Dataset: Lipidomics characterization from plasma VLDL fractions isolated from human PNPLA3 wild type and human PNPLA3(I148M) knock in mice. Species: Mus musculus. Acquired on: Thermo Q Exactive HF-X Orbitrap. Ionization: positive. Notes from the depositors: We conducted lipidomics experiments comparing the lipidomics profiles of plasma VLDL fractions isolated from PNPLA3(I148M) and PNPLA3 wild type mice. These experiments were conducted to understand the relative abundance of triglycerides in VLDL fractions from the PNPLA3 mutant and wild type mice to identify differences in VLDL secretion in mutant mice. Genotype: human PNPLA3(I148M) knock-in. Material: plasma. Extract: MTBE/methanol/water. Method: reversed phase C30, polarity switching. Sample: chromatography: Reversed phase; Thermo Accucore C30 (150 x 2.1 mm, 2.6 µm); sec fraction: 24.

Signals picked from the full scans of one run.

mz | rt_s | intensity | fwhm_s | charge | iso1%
340.332 | 1432 | 2.2e5 | 150 | - | -
547.289 | 1432 | 1.9e5 | 50 | - | -
251.125 | 1433 | 1.8e5 | 23 | - | -
338.218 | 1433 | 1.7e5 | 11 | - | -
272.186 | 1433 | 1.6e5 | 15 | - | -
263.082 | 1434 | 2.2e5 | 146 | - | -
279.158 | 1434 | 1.6e5 | 12 | - | -
217.120 | 1434 | 1.6e5 | 9 | - | -
227.100 | 1435 | 3.7e5 | 148 | - | -
947.918 | 1435 | 1.8e5 | 5 | - | -
229.105 | 1435 | 1.5e5 | 21 | - | -
225.207 | 1435 | 1.4e5 | 12 | - | -
938.010 | 1435 | 1.3e5 | 9 | - | -
894.886 | 1436 | 5.7e5 | 8 | 1 | 64
407.335 | 1436 | 1.9e5 | 8 | - | -
275.147 | 1436 | 1.5e5 | 17 | - | -
798.721 | 1436 | 1.4e5 | 13 | - | -
228.146 | 1436 | 1.3e5 | 4 | - | -
477.479 | 1438 | 1.5e5 | 17 | - | -
224.912 | 1438 | 1.5e5 | 5 | - | -
600.469 | 1438 | 1.4e5 | 8 | - | -
252.145 | 1438 | 1.3e5 | 4 | - | -
302.234 | 1438 | 1.3e5 | 6 | - | -
308.243 | 1439 | 2.3e5 | 148 | - | -
335.219 | 1439 | 2.0e5 | 59 | - | -
381.340 | 1439 | 1.4e5 | 14 | - | -
322.272 | 1439 | 1.4e5 | 10 | - | -
406.293 | 1440 | 2.3e5 | 142 | - | -
425.287 | 1440 | 2.3e5 | 70 | - | -
293.209 | 1440 | 1.9e5 | 34 | - | -
469.393 | 1440 | 1.8e5 | 30 | - | -
668.618 | 1440 | 1.6e5 | 34 | - | -
1183.188 | 1440 | 1.5e5 | 10 | - | -
452.358 | 1441 | 2.0e5 | 29 | - | -
1013.996 | 1441 | 1.7e5 | 11 | - | -
522.509 | 1441 | 1.4e5 | 8 | - | -
210.085 | 1442 | 2.3e5 | 102 | - | -
378.321 | 1442 | 2.0e5 | 21 | - | -
261.196 | 1442 | 1.8e5 | 24 | - | -
757.693 | 1442 | 1.7e5 | 4 | - | -
313.198 | 1442 | 1.5e5 | 4 | - | -
208.154 | 1442 | 1.4e5 | 13 | - | -
1099.093 | 1443 | 3.8e5 | 160 | - | -
1077.162 | 1443 | 1.9e5 | 41 | 1 | 86
357.152 | 1443 | 1.8e5 | 27 | - | -
252.181 | 1443 | 1.6e5 | 21 | - | -
293.197 | 1444 | 1.6e5 | 8 | - | -
798.721 | 1444 | 1.3e5 | 5 | - | -
283.224 | 1445 | 3.8e5 | 99 | - | -
990.866 | 1445 | 2.0e5 | 28 | - | -
259.152 | 1445 | 1.6e5 | 26 | - | -
475.394 | 1445 | 1.6e5 | 7 | - | -
349.234 | 1445 | 1.5e5 | 7 | - | -
407.335 | 1445 | 1.4e5 | 14 | - | -
360.324 | 1446 | 2.2e5 | 136 | - | -
325.198 | 1446 | 2.1e5 | 70 | - | -
341.230 | 1446 | 1.6e5 | 18 | - | -
294.155 | 1446 | 2.0e5 | 39 | - | -
211.144 | 1446 | 1.4e5 | 11 | - | -
211.097 | 1446 | 1.3e5 | 12 | - | -
974.948 | 1447 | 1.9e5 | 6 | - | -
638.628 | 1447 | 1.8e5 | 39 | - | -
571.462 | 1447 | 1.8e5 | 20 | - | -
222.135 | 1447 | 1.7e5 | 11 | - | -
374.303 | 1448 | 4.4e5 | 148 | - | -
966.041 | 1448 | 2.5e5 | 151 | - | -
267.143 | 1448 | 1.7e5 | 13 | - | -
279.157 | 1448 | 1.3e5 | 3 | - | -
830.711 | 1449 | 1.9e5 | 42 | - | -
350.266 | 1450 | 4.0e5 | 147 | - | -
748.525 | 1450 | 2.7e5 | 149 | - | -
337.160 | 1450 | 2.0e5 | 67 | - | -
573.901 | 1450 | 1.9e5 | 8 | - | -
791.690 | 1450 | 1.7e5 | 30 | - | -
257.114 | 1450 | 1.6e5 | 12 | - | -
565.538 | 1450 | 1.3e5 | 10 | - | -
786.685 | 1451 | 6.1e5 | 136 | - | -
688.640 | 1451 | 5.2e5 | 138 | - | -
726.612 | 1451 | 3.1e5 | 108 | - | -
769.693 | 1451 | 2.0e5 | 10 | - | -
296.133 | 1451 | 1.8e5 | 8 | - | -
216.159 | 1451 | 1.7e5 | 24 | - | -
240.153 | 1451 | 1.5e5 | 19 | - | -
453.398 | 1451 | 1.4e5 | 15 | - | -
245.161 | 1451 | 1.4e5 | 12 | - | -
705.639 | 1452 | 6.6e5 | 137 | - | -
1182.185 | 1452 | 2.0e5 | 16 | - | -
384.347 | 1452 | 1.9e5 | 26 | - | -
243.019 | 1452 | 1.6e5 | 15 | - | -
440.314 | 1452 | 1.5e5 | 8 | - | -
217.120 | 1452 | 1.5e5 | 15 | - | -
680.579 | 1453 | 4.1e5 | 136 | - | -
295.151 | 1453 | 2.0e5 | 21 | - | -
524.368 | 1453 | 1.9e5 | 11 | - | -
220.106 | 1453 | 1.7e5 | 19 | - | -
271.177 | 1453 | 1.6e5 | 11 | - | -
222.171 | 1453 | 1.4e5 | 11 | - | -
313.198 | 1454 | 1.9e5 | 32 | - | -
212.176 | 1454 | 1.8e5 | 31 | - | -
235.118 | 1454 | 1.8e5 | 53 | - | -
